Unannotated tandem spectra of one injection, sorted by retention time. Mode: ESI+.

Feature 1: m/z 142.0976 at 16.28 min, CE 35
97.977=100
114.144=18
124.138=31
125.112=22

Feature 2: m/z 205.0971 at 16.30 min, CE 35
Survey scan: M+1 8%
188.068=100

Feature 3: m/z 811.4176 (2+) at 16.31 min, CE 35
666.481=12
680.412=53
722.867=10
723.532=5
728.016=4
736.894=100
737.901=4
788.536=21
793.674=8
802.219=4
995.488=3
1065.581=4
1066.551=6
1164.484=7
1165.523=19
1166.650=6
1221.462=4
1222.536=9

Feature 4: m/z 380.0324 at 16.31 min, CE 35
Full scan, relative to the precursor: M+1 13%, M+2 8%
311.939=100

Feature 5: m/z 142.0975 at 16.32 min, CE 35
98.089=100
100.962=6
114.118=8
115.140=49
125.146=3

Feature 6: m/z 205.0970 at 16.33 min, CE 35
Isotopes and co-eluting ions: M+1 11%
188.078=100

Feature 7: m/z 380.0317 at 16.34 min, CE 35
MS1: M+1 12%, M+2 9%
311.876=100

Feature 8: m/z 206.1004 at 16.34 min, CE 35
189.046=100

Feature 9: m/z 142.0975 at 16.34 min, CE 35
59.936=5
97.982=95
114.027=5
115.092=100

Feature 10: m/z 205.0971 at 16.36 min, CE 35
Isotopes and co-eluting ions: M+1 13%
188.074=100

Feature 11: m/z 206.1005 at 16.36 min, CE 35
188.397=7
189.112=100

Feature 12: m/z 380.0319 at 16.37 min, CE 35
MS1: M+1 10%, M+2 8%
311.908=100

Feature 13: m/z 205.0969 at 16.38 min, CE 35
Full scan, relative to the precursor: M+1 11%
188.119=100

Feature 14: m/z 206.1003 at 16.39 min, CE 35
188.328=5
189.126=100

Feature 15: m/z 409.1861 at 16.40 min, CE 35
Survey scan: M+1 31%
146.184=3
188.135=40
205.149=100

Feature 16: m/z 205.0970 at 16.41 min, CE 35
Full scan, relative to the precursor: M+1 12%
188.091=100

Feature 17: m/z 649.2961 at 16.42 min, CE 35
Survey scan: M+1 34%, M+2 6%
188.130=32
205.134=100

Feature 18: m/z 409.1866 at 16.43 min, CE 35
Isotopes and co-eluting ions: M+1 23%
172.953=3
188.155=14
196.201=7
205.146=100
224.187=7
229.106=23
247.081=24
264.998=7
269.971=12
278.306=5
294.248=8
306.994=5
311.134=10
338.069=4
347.044=17
349.420=3
361.268=3
373.057=11
391.245=32
391.926=15

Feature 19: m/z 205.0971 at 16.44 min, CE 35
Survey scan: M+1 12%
188.085=100

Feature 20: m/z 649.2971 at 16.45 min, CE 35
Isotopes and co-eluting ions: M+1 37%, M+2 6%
188.117=43
205.093=100

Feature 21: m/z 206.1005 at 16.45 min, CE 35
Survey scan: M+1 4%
189.023=100

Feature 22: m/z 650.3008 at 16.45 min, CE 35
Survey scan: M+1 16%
188.141=39
189.183=18
205.114=100
206.085=44

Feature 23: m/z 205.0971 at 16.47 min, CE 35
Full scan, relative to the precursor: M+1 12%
188.059=100

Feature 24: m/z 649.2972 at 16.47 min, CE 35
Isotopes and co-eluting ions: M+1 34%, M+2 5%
188.197=36
205.091=100

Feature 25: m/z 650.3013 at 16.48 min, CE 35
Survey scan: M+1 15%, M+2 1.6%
188.081=44
189.113=22
205.133=100
206.088=71
560.103=6

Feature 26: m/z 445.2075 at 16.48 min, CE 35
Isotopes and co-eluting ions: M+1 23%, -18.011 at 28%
167.174=10
190.096=20
218.906=10
226.133=49
228.779=21
247.239=22
260.159=60
265.138=48
269.160=29
287.749=26
294.805=8
301.033=11
303.242=24
312.335=9
324.256=49
325.274=8
330.181=100
332.208=41
343.065=16
346.079=7
347.148=49
356.173=33
372.133=63
374.357=21
381.022=39
382.227=8
385.316=47
399.101=35
409.349=8
414.941=32
416.902=18
427.217=80
429.309=10
436.144=63

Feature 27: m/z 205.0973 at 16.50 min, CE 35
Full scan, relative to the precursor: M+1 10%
188.114=100

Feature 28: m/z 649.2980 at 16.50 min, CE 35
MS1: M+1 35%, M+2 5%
188.187=41
205.134=100

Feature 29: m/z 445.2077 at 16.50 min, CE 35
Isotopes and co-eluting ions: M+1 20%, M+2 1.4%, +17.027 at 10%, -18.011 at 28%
155.122=8
191.182=13
205.058=13
227.149=10
233.221=5
239.042=6
240.185=5
246.304=14
260.089=18
269.192=7
289.331=21
294.689=11
303.047=5
307.246=20
314.362=6
316.135=10
324.969=15
330.258=24
345.426=8
347.376=15
356.340=40
365.005=10
372.100=40
379.214=10
387.120=10
399.339=14
401.386=22
404.443=6
423.285=21
425.221=13
426.995=93
428.381=14
436.002=100

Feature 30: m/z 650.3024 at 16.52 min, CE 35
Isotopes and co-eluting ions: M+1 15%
188.113=57
189.095=27
205.108=100
206.106=47
552.553=3
632.143=9

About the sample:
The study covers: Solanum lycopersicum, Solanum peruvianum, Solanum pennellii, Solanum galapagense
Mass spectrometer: LTQ-FT (Thermo Fisher Scientific)
Sample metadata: cultivar: Furikoma; organism: Solanum lycopersicum; tissue: fruit
Study: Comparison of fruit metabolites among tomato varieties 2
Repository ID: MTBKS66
